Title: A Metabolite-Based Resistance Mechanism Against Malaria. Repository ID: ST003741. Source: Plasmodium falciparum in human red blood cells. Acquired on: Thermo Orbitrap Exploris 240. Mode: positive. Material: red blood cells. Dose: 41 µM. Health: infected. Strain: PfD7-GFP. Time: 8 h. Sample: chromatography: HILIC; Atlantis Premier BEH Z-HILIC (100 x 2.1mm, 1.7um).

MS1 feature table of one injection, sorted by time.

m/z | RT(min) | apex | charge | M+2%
801.2603 | 16.93 | 1.2e5 | - | -
721.3830 | 16.94 | 4.0e5 | - | -
756.3991 | 16.94 | 3.9e5 | 2 | -
800.1549 | 16.94 | 3.1e5 | - | -
757.7006 | 16.94 | 2.5e5 | - | -
798.9464 | 16.94 | 2.1e5 | - | -
897.8757 | 16.94 | 1.8e5 | - | -
760.6494 | 16.94 | 1.8e5 | - | -
846.4395 | 16.94 | 1.5e5 | - | -
755.1985 | 16.94 | 1.4e5 | - | -
757.7996 | 16.94 | 1.3e5 | - | -
889.1745 | 16.96 | 2.5e5 | - | -
801.3643 | 16.96 | 2.0e5 | - | -
858.0592 | 16.96 | 1.6e5 | - | -
848.0517 | 16.96 | 1.5e5 | - | -
839.8325 | 16.96 | 1.4e5 | - | -
857.1678 | 16.96 | 1.4e5 | - | -
756.6000 | 16.97 | 4.0e5 | - | -
837.9968 | 16.97 | 3.8e5 | - | -
857.3677 | 16.97 | 3.1e5 | - | -
796.4736 | 16.97 | 3.0e5 | - | -
837.8859 | 16.97 | 2.2e5 | - | -
885.6332 | 16.97 | 2.0e5 | - | -
896.7590 | 16.97 | 1.6e5 | - | -
840.0527 | 16.97 | 1.6e5 | - | -
812.9499 | 16.97 | 1.5e5 | - | -
757.0012 | 16.99 | 3.6e5 | - | -
846.8851 | 16.99 | 3.5e5 | - | -
889.4675 | 16.99 | 3.3e5 | - | -
896.6420 | 16.99 | 2.8e5 | - | -
723.4306 | 16.99 | 2.6e5 | - | -
795.4195 | 16.99 | 2.3e5 | - | -
858.5031 | 16.99 | 2.0e5 | - | -
794.5776 | 16.99 | 1.9e5 | - | -
895.6409 | 16.99 | 1.9e5 | - | -
805.4222 | 16.99 | 1.8e5 | - | -
802.2598 | 16.99 | 1.8e5 | 1 | -
845.7729 | 16.99 | 1.4e5 | - | -
845.9397 | 16.99 | 1.4e5 | - | -
894.5265 | 16.99 | 1.4e5 | - | -
837.7746 | 16.99 | 1.4e5 | - | -
844.8851 | 17.01 | 3.6e5 | - | -
846.8289 | 17.01 | 3.0e5 | - | -
800.4188 | 17.01 | 2.8e5 | - | -
805.4762 | 17.01 | 2.2e5 | - | -
891.5278 | 17.01 | 2.1e5 | - | -
837.4421 | 17.01 | 2.0e5 | - | -
839.8865 | 17.01 | 1.9e5 | - | -
887.1718 | 17.01 | 1.9e5 | - | -
837.2207 | 17.01 | 1.8e5 | - | -
894.7015 | 17.01 | 1.7e5 | - | -
794.9465 | 17.02 | 3.4e5 | - | -
857.4680 | 17.02 | 2.5e5 | - | -
779.6996 | 17.02 | 2.2e5 | - | -
838.3307 | 17.02 | 2.1e5 | 3 | -
98.9744 | 17.02 | 1.3e5 | - | -
847.7694 | 17.02 | 1.2e5 | - | -
151.0961 | 17.02 | 1.0e5 | - | -
794.6825 | 17.04 | 4.3e5 | - | -
813.0572 | 17.04 | 2.6e5 | - | -
759.1510 | 17.04 | 2.3e5 | - | -
850.1134 | 17.04 | 2.1e5 | - | -
887.8803 | 17.04 | 1.8e5 | - | -
846.2175 | 17.04 | 1.7e5 | - | -
802.8397 | 17.04 | 1.6e5 | - | -
759.8978 | 17.04 | 1.4e5 | - | -
839.7205 | 17.05 | 4.0e5 | - | -
838.2197 | 17.05 | 3.6e5 | - | -
802.1018 | 17.05 | 2.3e5 | - | -
889.1153 | 17.05 | 2.3e5 | - | -
845.0516 | 17.05 | 2.0e5 | - | -
795.3129 | 17.05 | 1.9e5 | - | -
796.6309 | 17.05 | 1.7e5 | - | -
88.5796 | 17.05 | 1.4e5 | - | -
843.9440 | 17.07 | 4.5e5 | - | -
796.3684 | 17.07 | 4.5e5 | - | -
896.5826 | 17.07 | 3.2e5 | - | -
813.2145 | 17.07 | 2.9e5 | - | -
839.6100 | 17.07 | 2.6e5 | - | -
887.4673 | 17.07 | 2.3e5 | - | -
802.1527 | 17.07 | 2.3e5 | - | -
843.0551 | 17.07 | 2.3e5 | - | -
796.6839 | 17.07 | 2.2e5 | - | -
798.7377 | 17.07 | 2.1e5 | - | -
892.8205 | 17.07 | 2.0e5 | - | -
885.6903 | 17.07 | 1.8e5 | - | -
890.2919 | 17.07 | 1.8e5 | - | -
836.6634 | 17.07 | 1.4e5 | - | -
757.6014 | 17.08 | 5.7e5 | - | -
757.6521 | 17.08 | 5.0e5 | - | -
794.1028 | 17.08 | 3.4e5 | - | -
858.2257 | 17.08 | 3.0e5 | - | -
846.7199 | 17.08 | 2.9e5 | - | -
758.0000 | 17.08 | 2.5e5 | - | -
758.2499 | 17.08 | 2.3e5 | 2 | -
849.3876 | 17.08 | 2.2e5 | - | -
847.4920 | 17.08 | 1.9e5 | 2 | -
890.2337 | 17.08 | 1.9e5 | - | -
723.3830 | 17.08 | 1.8e5 | - | -
845.7178 | 17.08 | 1.8e5 | - | -
795.9986 | 17.08 | 1.7e5 | - | -
837.4974 | 17.08 | 1.5e5 | - | -
793.5771 | 17.08 | 1.3e5 | - | -
755.1499 | 17.08 | 1.2e5 | - | -
794.8938 | 17.10 | 4.2e5 | - | -
799.6838 | 17.10 | 3.5e5 | - | -
805.6348 | 17.10 | 3.4e5 | - | -
64.0156 | 17.10 | 2.7e5 | - | -
760.1474 | 17.10 | 2.6e5 | - | -
688.5469 | 17.10 | 2.3e5 | - | -
846.1627 | 17.10 | 2.3e5 | - | -
885.5767 | 17.10 | 2.1e5 | - | -
759.7502 | 17.10 | 2.0e5 | - | -
779.7909 | 17.10 | 1.9e5 | - | -
794.0506 | 17.10 | 1.9e5 | - | -
88.5620 | 17.10 | 1.8e5 | - | -
889.4075 | 17.10 | 1.4e5 | - | -
886.2909 | 17.10 | 1.3e5 | - | -
844.4403 | 17.11 | 5.4e5 | - | -
891.7620 | 17.11 | 3.8e5 | 1 | -
891.6452 | 17.11 | 3.6e5 | - | -
756.4502 | 17.11 | 3.3e5 | 2 | -
894.3485 | 17.11 | 3.1e5 | - | -
795.5257 | 17.11 | 2.5e5 | - | -
723.2874 | 17.11 | 2.3e5 | - | -
887.5264 | 17.11 | 2.2e5 | - | -
857.6682 | 17.11 | 2.2e5 | - | -
797.6831 | 17.11 | 2.2e5 | - | -
838.4417 | 17.11 | 1.9e5 | - | -
847.3275 | 17.11 | 1.9e5 | - | -
896.8773 | 17.11 | 1.5e5 | - | -
758.7996 | 17.11 | 1.5e5 | - | -
759.1005 | 17.11 | 1.2e5 | - | -
93.4574 | 17.11 | 1.1e5 | - | -
721.1918 | 17.13 | 6.1e5 | - | -
896.6428 | 17.13 | 3.0e5 | - | -
723.1436 | 17.13 | 2.7e5 | - | -
839.4415 | 17.13 | 2.6e5 | - | -
794.3138 | 17.13 | 2.4e5 | - | -
847.1081 | 17.13 | 2.4e5 | - | -
800.2600 | 17.13 | 2.3e5 | - | -
758.4998 | 17.13 | 2.2e5 | - | -
798.9453 | 17.13 | 2.2e5 | - | -
836.2732 | 17.13 | 1.8e5 | - | -
93.4636 | 17.13 | 1.6e5 | - | -
802.5235 | 17.14 | 3.2e5 | - | -
841.9991 | 17.14 | 3.2e5 | - | -
838.3858 | 17.14 | 2.9e5 | - | -
846.9401 | 17.14 | 2.7e5 | - | -
888.8791 | 17.14 | 2.6e5 | - | -
797.7361 | 17.14 | 2.5e5 | - | -
760.3967 | 17.14 | 2.4e5 | - | -
888.4673 | 17.14 | 2.4e5 | - | -
886.6412 | 17.14 | 2.1e5 | - | -
794.4726 | 17.14 | 2.1e5 | - | -
794.1547 | 17.14 | 1.7e5 | - | -
836.0507 | 17.14 | 1.4e5 | - | -
98.9613 | 17.14 | 1.3e5 | - | -
797.8946 | 17.16 | 5.7e5 | 1 | -
893.9944 | 17.16 | 3.2e5 | - | -
838.5545 | 17.16 | 2.2e5 | - | -
795.9463 | 17.16 | 1.8e5 | - | -
796.5786 | 17.16 | 1.7e5 | - | -
837.9413 | 17.17 | 4.2e5 | - | -
779.6085 | 17.17 | 3.7e5 | - | -
800.0495 | 17.17 | 3.5e5 | - | -
891.4098 | 17.17 | 2.9e5 | - | -
896.5241 | 17.17 | 2.8e5 | - | -
887.2907 | 17.17 | 2.2e5 | - | -
93.4697 | 17.17 | 2.0e5 | - | -
888.5242 | 17.17 | 2.0e5 | - | -
758.3996 | 17.17 | 2.0e5 | - | -
887.4058 | 17.17 | 1.9e5 | - | -
836.9964 | 17.17 | 1.7e5 | - | -
889.2323 | 17.17 | 1.6e5 | - | -
74.0599 | 17.17 | 1.5e5 | - | -
772.6045 | 17.17 | 1.5e5 | - | -
188.1277 | 17.17 | 1.2e5 | - | -
765.4023 | 17.17 | 1.2e5 | - | -
759.4513 | 17.19 | 5.2e5 | - | -
888.4096 | 17.19 | 3.0e5 | - | -
887.3500 | 17.19 | 2.7e5 | - | -
800.5781 | 17.19 | 1.9e5 | - | -
896.7589 | 17.19 | 1.8e5 | - | -
793.1018 | 17.19 | 1.5e5 | - | -
844.4955 | 17.20 | 3.8e5 | - | -
799.9436 | 17.20 | 3.3e5 | - | -
896.7009 | 17.20 | 3.2e5 | - | -
800.3128 | 17.20 | 3.2e5 | - | -
839.5538 | 17.20 | 3.0e5 | 2 | -
759.2002 | 17.20 | 2.9e5 | - | -
893.5281 | 17.20 | 1.9e5 | - | -
802.2056 | 17.20 | 1.8e5 | - | -
892.5271 | 17.20 | 1.8e5 | - | -
795.2098 | 17.20 | 1.7e5 | - | -
795.8928 | 17.20 | 1.7e5 | - | -
800.6289 | 17.20 | 1.5e5 | - | -
887.7013 | 17.20 | 1.2e5 | - | -
842.1656 | 17.22 | 4.7e5 | - | -
850.1682 | 17.22 | 3.9e5 | - | -
